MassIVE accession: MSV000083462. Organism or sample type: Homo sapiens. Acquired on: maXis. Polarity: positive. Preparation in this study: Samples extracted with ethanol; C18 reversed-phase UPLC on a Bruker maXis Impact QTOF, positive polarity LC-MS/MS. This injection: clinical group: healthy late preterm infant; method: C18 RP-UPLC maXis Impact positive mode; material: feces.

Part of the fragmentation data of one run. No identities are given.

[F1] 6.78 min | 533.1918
m/z 105.0322/80 106.0356/6 149.0572/24 163.0724/100 164.0759/11 178.9988/4 197.0079/5 209.0597/3 215.0180/9 240.0863/4 249.0919/3 295.0804/3 301.1041/27 302.1061/2 313.0903/3 319.0438/4 341.0645/2 359.0727/3 362.1213/69 363.1243/8 381.0943/11 382.0974/3 399.1042/41 400.1084/10 503.1293/70 504.1328/23 505.1325/5 521.1393/24 522.1438/8 531.3424/3

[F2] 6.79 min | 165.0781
m/z 77.0388/22 95.0482/31 96.0516/4 105.0336/100 106.0363/15

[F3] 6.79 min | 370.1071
m/z 77.0375/2 95.0479/4 95.0858/2 105.0322/100 106.0338/8 107.0385/2 150.9818/3 163.0722/44 164.0743/2 209.0228/3 230.9933/2 253.0118/6 311.0466/3 317.0063/2 367.1344/3 368.1388/2

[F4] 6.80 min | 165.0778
m/z 77.0387/24 78.0421/3 95.0481/35 96.0515/4 105.0339/100 106.0364/14

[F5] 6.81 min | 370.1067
m/z 77.0384/4 93.0702/2 95.0487/3 105.0322/100 106.0346/7 163.0722/45 164.0776/3 168.9878/2 209.0189/3 253.0121/6 311.0524/2 317.0037/2 367.1379/3 368.1361/4

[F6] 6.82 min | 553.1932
m/z 89.0605/2 97.0991/1 105.0310/8 106.0490/7 111.0797/1 111.1164/1 121.0631/1 123.0824/1 125.0933/2 133.0826/2 141.0868/1 149.0577/22 150.0603/2 163.0716/5 165.0832/1 177.1064/1 189.1115/1 193.1174/1 227.1250/3 233.0739/1 245.1322/3 290.2036/1 293.2043/4 301.1015/1 333.0881/20 334.0891/4 370.2849/1 388.2987/4 399.1055/1 431.1604/14 432.1622/2 473.3297/3 474.3403/1 503.1298/1 550.3304/2 553.1939/100

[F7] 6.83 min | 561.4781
m/z 81.0694/3 95.0846/6 109.1000/7 121.0984/4 123.1151/3 135.1144/3 137.1299/3 149.1294/3 165.1609/3 195.1349/3 209.1505/2 223.1646/2 279.2270/3 293.2421/6 301.2126/3 307.2571/10 319.2579/2 321.2734/6 335.2868/3 391.3487/3 405.3649/7 413.3358/2 419.3794/9 420.3847/3 431.3471/3 431.3778/4 433.3958/5 435.3404/4 449.3545/8 463.3704/5 477.3875/3 525.4577/3 543.4695/13 544.4734/5 559.3724/11 561.4783/100

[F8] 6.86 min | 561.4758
m/z 81.0697/4 95.0840/8 97.0991/3 109.0991/7 121.0993/3 123.1144/5 133.0838/3 135.1145/3 137.1301/3 149.1294/3 151.1457/4 165.1599/3 173.1279/3 195.1337/3 209.1486/3 223.1641/3 279.2249/3 293.2405/6 307.2566/10 321.2711/8 335.2874/3 391.3470/3 405.3637/7 419.3784/8 420.3847/3 433.3953/3 435.3384/4 445.3583/3 449.3521/5 463.3680/7 477.3840/4 525.4562/3 543.4664/12 544.4695/5 559.3708/9 561.4761/100

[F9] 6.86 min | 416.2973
m/z 87.0430/23 95.0833/21 99.0795/33 101.0568/22 105.0309/42 117.0905/51 121.0994/34 159.1170/19 163.0712/39 175.1310/21 413.2772/61 414.2868/27 416.3005/100

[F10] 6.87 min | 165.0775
m/z 77.0382/19 95.0477/33 96.0503/2 105.0329/100 106.0361/14

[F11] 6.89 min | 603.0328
m/z 73.0291/8 80.0529/11 85.0999/9 87.0436/10 89.0589/66 102.0663/28 121.0623/54 122.0651/7 124.0783/25 131.0669/8 133.0831/100 144.0734/13 146.0907/18 147.0766/15 149.0915/7 155.0958/8 165.0868/16 166.0877/9 175.0920/7 177.1078/48 188.0996/7 209.1130/6 221.1324/9 247.2000/44 248.2038/8 261.1038/11 291.2254/19 363.1690/12 365.1279/55 366.1316/9 407.1969/18 451.2188/20 452.2233/7 495.2463/20 600.3577/11 601.3782/14

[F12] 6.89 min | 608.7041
m/z 73.0288/3 85.1002/6 87.0432/4 89.0585/25 102.0652/4 121.0628/18 124.0788/9 133.0830/39 134.0860/3 144.0740/10 146.0915/5 147.0775/6 155.0956/5 163.1088/4 165.0877/8 166.0867/9 175.0923/4 177.1085/21 188.0989/6 221.1322/5 241.2104/4 247.1997/15 248.2043/4 291.2244/12 363.1677/4 407.1945/10 408.1950/3 451.2198/11 452.2254/4 495.2460/8 539.2734/3 605.4103/100 606.4135/55
